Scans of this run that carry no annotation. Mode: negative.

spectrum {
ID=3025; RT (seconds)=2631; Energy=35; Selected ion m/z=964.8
'955.8': 100
'919.3': 78
'859.9': 63
'943.1': 56
'961.4': 20
'727.0': 12
'918.7': 12
'698.5': 10
'889.1': 7
'949.5': 5
}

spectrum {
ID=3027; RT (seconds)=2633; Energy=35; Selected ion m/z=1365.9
'1356.8': 100
}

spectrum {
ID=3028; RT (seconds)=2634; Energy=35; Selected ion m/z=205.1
'187.1': 100
}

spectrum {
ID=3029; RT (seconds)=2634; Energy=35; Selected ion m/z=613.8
'604.6': 100
'595.2': 36
'574.8': 24
'363.3': 21
'518.3': 20
'522.0': 19
'567.3': 19
'538.0': 17
'578.3': 17
'473.8': 15
'545.3': 13
'462.5': 13
'521.1': 11
'524.4': 10
'451.5': 10
'354.2': 9
'568.1': 6
'530.0': 5
'477.8': 4
'596.9': 3
}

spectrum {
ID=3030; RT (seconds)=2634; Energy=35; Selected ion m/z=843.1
'835.5': 100
'824.3': 83
'781.0': 37
'786.4': 36
'828.8': 29
'825.0': 27
'739.9': 25
'810.9': 14
'796.5': 10
}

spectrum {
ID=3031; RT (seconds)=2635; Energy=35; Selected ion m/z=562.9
'544.5': 100
'554.6': 84
'532.6': 80
'306.9': 66
'482.1': 49
'475.9': 32
'526.6': 21
'477.3': 15
'517.2': 15
'535.0': 14
'545.2': 11
'553.6': 11
'194.9': 10
'518.9': 9
'524.9': 7
}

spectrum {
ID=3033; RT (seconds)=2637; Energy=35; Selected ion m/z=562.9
'517.1': 100
'545.5': 44
'563.0': 42
'527.2': 35
'544.6': 25
'514.5': 20
'236.2': 17
'553.7': 16
'193.0': 8
'536.1': 8
'524.3': 7
'488.8': 7
'447.2': 6
'518.3': 6
'476.0': 5
'417.2': 5
}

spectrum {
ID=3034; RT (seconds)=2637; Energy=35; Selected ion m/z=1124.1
'1087.8': 100
'1105.7': 94
}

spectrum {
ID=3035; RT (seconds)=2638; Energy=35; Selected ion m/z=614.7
'567.8': 100
'568.8': 97
'578.4': 47
'496.2': 46
'561.8': 44
'560.9': 41
'596.5': 39
'595.6': 27
'547.1': 26
'583.4': 25
'525.0': 21
'483.2': 18
'570.5': 16
'318.0': 16
'614.9': 12
'542.6': 10
'588.5': 7
'513.4': 7
'523.4': 6
}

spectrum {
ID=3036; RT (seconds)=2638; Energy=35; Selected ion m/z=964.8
'941.6': 100
'918.4': 85
'923.2': 72
'956.9': 72
'671.2': 54
'946.9': 53
'906.7': 49
'746.1': 47
'896.3': 41
'836.5': 38
}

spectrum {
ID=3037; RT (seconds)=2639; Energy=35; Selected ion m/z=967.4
'807.1': 100
'920.7': 78
'845.6': 42
'892.8': 28
'903.1': 10
'806.0': 9
'919.5': 7
}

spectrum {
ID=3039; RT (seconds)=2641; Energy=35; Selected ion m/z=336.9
'319.0': 100
'190.9': 83
'292.9': 76
'291.1': 61
'301.0': 52
'147.0': 24
'264.0': 20
'288.1': 12
'317.5': 11
'212.2': 11
'169.3': 10
'203.9': 10
'207.0': 7
'322.0': 7
'299.9': 5
}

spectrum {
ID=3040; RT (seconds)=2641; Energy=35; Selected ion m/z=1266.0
'1106.1': 100
'905.3': 24
'1212.5': 7
'1005.7': 6
'1006.4': 5
}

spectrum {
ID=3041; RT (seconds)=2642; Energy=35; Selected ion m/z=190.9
'146.9': 100
'173.1': 21
'135.0': 8
}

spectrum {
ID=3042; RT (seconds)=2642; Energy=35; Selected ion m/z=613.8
'562.4': 100
'447.3': 65
'568.0': 61
'613.7': 47
'525.0': 36
'357.1': 27
'596.9': 24
'569.7': 20
'570.8': 18
'577.1': 17
'596.0': 15
'567.2': 13
'423.4': 11
'551.9': 11
'581.2': 11
'568.9': 10
'529.9': 10
'466.3': 9
'545.0': 8
}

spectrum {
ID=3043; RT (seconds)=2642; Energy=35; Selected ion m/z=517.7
'470.9': 100
'499.9': 79
'482.6': 48
'472.0': 47
'473.3': 45
'421.0': 45
'358.0': 36
'386.1': 19
'286.0': 18
'426.0': 17
'442.9': 16
'444.5': 15
'251.3': 15
'184.9': 13
'503.1': 12
'422.1': 11
'329.2': 10
'483.5': 7
}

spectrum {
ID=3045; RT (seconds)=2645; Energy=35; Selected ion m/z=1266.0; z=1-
'1105.9': 100
'1160.9': 57
'1245.7': 38
'1177.8': 19
'1246.4': 17
'470.0': 6
}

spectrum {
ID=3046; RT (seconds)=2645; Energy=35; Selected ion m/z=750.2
'726.5': 100
'723.0': 84
'741.2': 78
'688.7': 45
'309.4': 29
'703.4': 20
'681.5': 17
'322.1': 13
}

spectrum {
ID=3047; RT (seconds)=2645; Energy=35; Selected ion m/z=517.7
'494.8': 100
'471.5': 96
'500.2': 78
'473.2': 57
'397.8': 37
'464.0': 35
'315.2': 32
'482.1': 32
'474.0': 31
'421.4': 31
'355.4': 27
'472.5': 18
'460.1': 17
'416.2': 15
'461.9': 13
'453.5': 12
'499.3': 11
'455.6': 9
}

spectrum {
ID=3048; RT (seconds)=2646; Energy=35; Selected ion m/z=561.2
'515.1': 100
'542.8': 65
'538.7': 38
'518.0': 27
'525.2': 24
'552.0': 22
'488.8': 22
'510.1': 15
'517.4': 14
'429.2': 9
'493.2': 9
'543.8': 8
'464.6': 8
'369.1': 6
'498.9': 6
'487.4': 6
'485.1': 4
}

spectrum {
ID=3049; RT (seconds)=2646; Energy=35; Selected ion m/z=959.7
'927.2': 100
'932.0': 85
'901.6': 58
'941.0': 46
'937.4': 36
'942.5': 32
'702.8': 17
'944.4': 7
}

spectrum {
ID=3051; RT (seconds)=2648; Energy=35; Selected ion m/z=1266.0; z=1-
'1105.7': 100
'1005.7': 15
'1006.4': 7
'637.5': 5
}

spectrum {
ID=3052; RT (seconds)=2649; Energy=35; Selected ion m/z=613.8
'567.7': 100
'596.1': 94
'569.0': 84
'566.7': 49
'425.9': 48
'265.3': 46
'469.0': 40
'537.2': 32
'583.8': 31
'410.4': 24
'596.9': 23
'523.0': 23
'614.2': 15
'524.9': 13
'427.2': 11
'538.9': 10
}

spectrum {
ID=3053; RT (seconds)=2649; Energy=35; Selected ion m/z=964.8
'644.6': 100
'905.3': 67
'949.6': 62
'946.6': 40
'582.0': 37
'965.1': 29
'884.7': 24
'822.3': 23
}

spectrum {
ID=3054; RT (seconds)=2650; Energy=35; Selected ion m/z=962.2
'879.2': 100
'918.7': 76
'917.8': 67
'935.1': 49
'436.5': 29
'909.1': 27
'874.0': 26
}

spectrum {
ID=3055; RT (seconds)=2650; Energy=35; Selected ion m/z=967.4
'930.3': 100
'870.0': 74
'807.1': 60
'948.8': 37
'937.1': 34
'806.1': 28
'890.9': 24
'922.5': 19
'852.8': 17
}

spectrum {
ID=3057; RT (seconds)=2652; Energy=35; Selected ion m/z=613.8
'595.8': 100
'568.1': 73
'567.3': 59
'596.9': 47
'566.0': 42
'518.0': 39
'540.8': 38
'471.0': 34
'570.2': 33
'604.5': 33
'605.1': 32
'501.4': 27
'249.9': 25
'529.0': 24
'450.9': 21
'568.8': 19
'538.9': 17
'311.2': 17
'542.1': 16
'509.3': 16
'213.1': 15
'489.9': 14
}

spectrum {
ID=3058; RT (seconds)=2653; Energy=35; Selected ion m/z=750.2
'694.5': 100
'682.8': 56
'706.3': 55
'747.5': 28
'732.7': 25
'712.0': 23
'649.5': 18
'504.0': 17
'678.1': 13
'632.0': 12
'703.7': 12
}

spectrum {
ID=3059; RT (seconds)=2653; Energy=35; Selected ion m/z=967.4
'958.9': 100
'807.2': 65
'806.6': 53
'948.5': 32
'794.0': 22
'930.5': 15
'878.6': 11
'888.7': 7
}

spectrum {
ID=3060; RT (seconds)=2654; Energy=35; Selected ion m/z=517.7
'444.0': 100
'499.9': 92
'499.1': 91
'234.8': 91
'357.2': 59
'501.1': 53
'506.4': 51
'489.7': 49
'455.7': 44
'425.1': 36
'371.1': 36
'454.1': 31
'449.9': 29
'333.3': 27
'509.0': 24
'402.3': 24
}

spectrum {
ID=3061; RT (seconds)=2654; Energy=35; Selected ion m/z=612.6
'603.9': 100
'594.4': 66
'589.6': 42
'466.8': 36
'538.7': 32
'593.0': 32
'595.2': 26
'194.1': 18
'586.9': 18
'585.4': 15
'566.8': 14
'316.3': 14
'586.1': 14
'543.9': 13
'505.9': 13
'483.2': 11
'318.9': 10
'555.7': 8
'568.9': 8
'565.8': 6
}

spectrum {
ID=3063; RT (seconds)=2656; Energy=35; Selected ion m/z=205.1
'187.0': 100
}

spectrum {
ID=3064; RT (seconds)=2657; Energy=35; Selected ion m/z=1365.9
'1064.0': 100
}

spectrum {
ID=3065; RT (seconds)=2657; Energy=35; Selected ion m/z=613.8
'605.0': 100
'595.8': 83
'594.8': 77
'584.1': 65
'592.5': 61
'613.9': 31
'533.5': 27
'539.8': 26
'550.8': 24
'596.6': 23
'541.9': 23
'355.0': 21
'588.9': 17
'189.1': 16
'569.8': 14
'544.8': 13
'549.6': 11
'577.8': 9
}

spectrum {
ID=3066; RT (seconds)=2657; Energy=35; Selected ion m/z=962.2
'911.6': 100
'931.9': 91
'822.8': 81
}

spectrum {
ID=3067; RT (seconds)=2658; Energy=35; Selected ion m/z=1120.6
'1120.9': 100
}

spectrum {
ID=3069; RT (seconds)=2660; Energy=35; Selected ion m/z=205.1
'187.0': 100
}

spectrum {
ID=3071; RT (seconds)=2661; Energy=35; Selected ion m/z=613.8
'596.8': 100
'570.0': 83
'604.9': 53
'592.3': 49
'614.2': 46
'568.0': 45
'551.9': 41
'601.4': 34
'436.1': 26
'513.8': 22
'567.1': 21
'581.4': 17
'450.0': 15
'540.6': 14
'528.3': 10
'467.9': 10
'599.4': 9
'537.1': 9
'555.5': 4
}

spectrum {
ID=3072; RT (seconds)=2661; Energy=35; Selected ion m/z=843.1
'834.3': 100
'824.5': 45
'820.8': 41
'807.5': 28
'796.9': 26
'775.0': 19
'785.4': 16
}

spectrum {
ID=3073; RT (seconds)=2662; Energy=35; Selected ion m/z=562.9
'545.1': 100
'505.4': 88
'562.9': 71
'493.2': 59
'556.3': 59
'517.1': 59
'465.2': 57
'545.8': 52
'495.8': 42
'539.2': 40
'494.1': 37
'265.0': 35
'474.4': 27
'277.2': 18
'553.9': 17
'354.9': 17
'455.8': 16
'543.1': 13
'507.5': 12
'560.8': 11
'501.7': 9
'471.1': 9
}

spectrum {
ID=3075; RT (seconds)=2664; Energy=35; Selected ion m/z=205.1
'187.1': 100
}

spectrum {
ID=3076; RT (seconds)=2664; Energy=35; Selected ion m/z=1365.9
'1346.1': 100
'1293.0': 58
}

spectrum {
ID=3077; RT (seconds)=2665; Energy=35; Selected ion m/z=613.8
'567.2': 100
'578.9': 78
'598.2': 59
'604.6': 47
'595.2': 46
'560.0': 43
'501.3': 42
'569.2': 40
'597.0': 40
'614.0': 24
'596.0': 24
'294.1': 22
'578.1': 21
'577.0': 20
'517.8': 17
'477.9': 15
'563.8': 13
}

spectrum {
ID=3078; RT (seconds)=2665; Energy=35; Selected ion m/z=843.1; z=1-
'797.1': 100
'836.7': 87
'825.2': 45
'802.7': 44
'756.5': 28
'798.4': 17
'751.0': 15
'762.5': 12
}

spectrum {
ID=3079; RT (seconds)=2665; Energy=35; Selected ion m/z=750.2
'703.6': 100
'731.9': 74
'750.3': 41
'743.2': 38
'686.1': 36
'704.4': 29
'719.3': 24
'741.8': 20
'718.2': 15
'713.4': 9
'725.2': 9
'728.1': 9
'732.9': 8
'687.6': 7
}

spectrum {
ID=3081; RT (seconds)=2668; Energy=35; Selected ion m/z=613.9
'569.4': 100
'567.2': 91
'592.2': 72
'595.3': 69
'604.5': 54
'595.9': 52
'568.1': 46
'547.0': 44
'503.4': 28
'584.9': 25
'551.6': 23
'557.0': 23
'601.4': 20
'511.0': 18
'237.4': 14
'513.0': 14
'593.2': 13
'577.2': 12
'578.2': 10
}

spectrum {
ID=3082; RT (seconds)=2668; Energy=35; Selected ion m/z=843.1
'667.4': 100
'796.4': 85
'813.6': 83
'837.3': 55
'761.0': 32
'402.2': 23
'673.0': 19
'823.2': 17
}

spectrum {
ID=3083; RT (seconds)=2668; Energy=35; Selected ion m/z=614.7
'605.0': 100
'596.9': 69
'568.9': 55
'558.2': 29
'455.4': 26
'584.3': 25
'570.9': 25
'570.1': 24
'219.4': 23
'509.4': 23
'549.8': 21
'568.1': 21
'429.4': 20
'440.1': 20
'594.8': 17
'515.7': 15
'313.3': 13
'551.8': 10
'600.7': 9
'519.1': 8
'471.0': 8
'502.7': 5
}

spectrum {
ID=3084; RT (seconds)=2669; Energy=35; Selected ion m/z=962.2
'943.9': 100
'939.8': 98
'882.6': 88
'861.7': 70
'844.7': 59
'918.7': 55
'750.3': 45
'406.5': 44
'952.6': 38
'903.8': 25
'942.2': 25
}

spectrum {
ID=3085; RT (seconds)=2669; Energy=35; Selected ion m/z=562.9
'544.3': 100
'517.1': 93
'540.5': 81
'519.6': 76
'494.9': 62
'530.9': 35
'463.0': 25
'489.7': 22
'518.3': 22
'300.2': 21
'446.7': 16
'545.4': 15
'471.2': 13
'537.9': 12
'546.0': 12
'314.2': 12
'534.1': 10
'563.0': 9
'535.7': 8
}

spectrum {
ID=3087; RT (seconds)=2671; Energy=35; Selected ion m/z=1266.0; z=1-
'1105.9': 100
'1216.5': 42
'1247.4': 16
}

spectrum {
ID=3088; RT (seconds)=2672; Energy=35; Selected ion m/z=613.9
'568.0': 100
'569.7': 79
'596.1': 77
'521.6': 55
'591.2': 49
'547.9': 49
'555.0': 48
'577.8': 47
'595.0': 45
'551.5': 35
'469.3': 35
'567.3': 34
'384.9': 29
'497.0': 28
'604.2': 22
'570.4': 20
'424.0': 18
'499.0': 18
'556.8': 13
'509.1': 9
'329.1': 9
}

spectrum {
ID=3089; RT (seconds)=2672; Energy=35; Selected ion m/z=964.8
'878.3': 100
'946.4': 83
'901.6': 37
'803.7': 32
'936.4': 23
}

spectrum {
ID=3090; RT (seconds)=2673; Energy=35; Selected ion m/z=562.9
'545.7': 100
'432.2': 66
'544.7': 61
'555.3': 50
'517.2': 48
'496.1': 43
'526.7': 33
'531.1': 32
'344.0': 32
'499.0': 30
'446.1': 29
'423.4': 25
'542.8': 21
'524.0': 19
}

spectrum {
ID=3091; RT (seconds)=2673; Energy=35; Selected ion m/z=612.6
'594.1': 100
'595.0': 98
'433.3': 48
'310.3': 47
'566.5': 39
'425.4': 38
'612.6': 35
'569.2': 34
'577.2': 34
'550.2': 33
'427.0': 30
'489.2': 27
'537.7': 24
'562.4': 24
'548.0': 22
'567.1': 22
'544.1': 22
'522.7': 17
'558.0': 15
'481.2': 14
'408.9': 10
}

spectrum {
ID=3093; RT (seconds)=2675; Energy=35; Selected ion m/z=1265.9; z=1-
'1106.0': 100
'1241.4': 15
'1006.0': 5
}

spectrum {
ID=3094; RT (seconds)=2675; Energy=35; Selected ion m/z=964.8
'932.3': 100
'918.1': 61
'446.2': 61
'847.6': 28
'946.7': 24
'774.4': 17
'880.3': 8
}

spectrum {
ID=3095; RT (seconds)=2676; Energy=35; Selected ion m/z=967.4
'807.2': 100
'940.8': 63
'949.9': 57
'898.3': 29
'887.8': 15
'948.6': 14
'937.8': 12
}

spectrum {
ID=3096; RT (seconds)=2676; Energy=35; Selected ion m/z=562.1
'515.8': 100
'517.9': 97
'260.8': 45
'529.7': 28
'561.8': 26
'543.0': 26
'519.1': 21
'544.5': 20
'539.0': 15
'460.3': 9
'478.9': 8
'304.1': 7
'430.8': 5
'489.8': 5
'493.7': 4
}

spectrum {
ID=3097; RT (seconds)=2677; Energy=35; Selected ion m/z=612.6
'589.3': 100
'543.9': 36
'566.5': 35
'577.2': 27
'536.0': 24
'590.4': 24
'603.0': 22
'502.9': 20
'465.8': 12
'545.3': 11
'542.4': 10
'597.7': 10
'476.0': 10
'407.2': 9
'548.1': 9
'422.0': 8
'594.9': 7
'556.5': 6
'510.7': 5
'477.9': 5
'567.1': 4
}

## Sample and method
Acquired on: LTQ-FT (Thermo Fisher Scientific)
Sample: blank or medium control
Project: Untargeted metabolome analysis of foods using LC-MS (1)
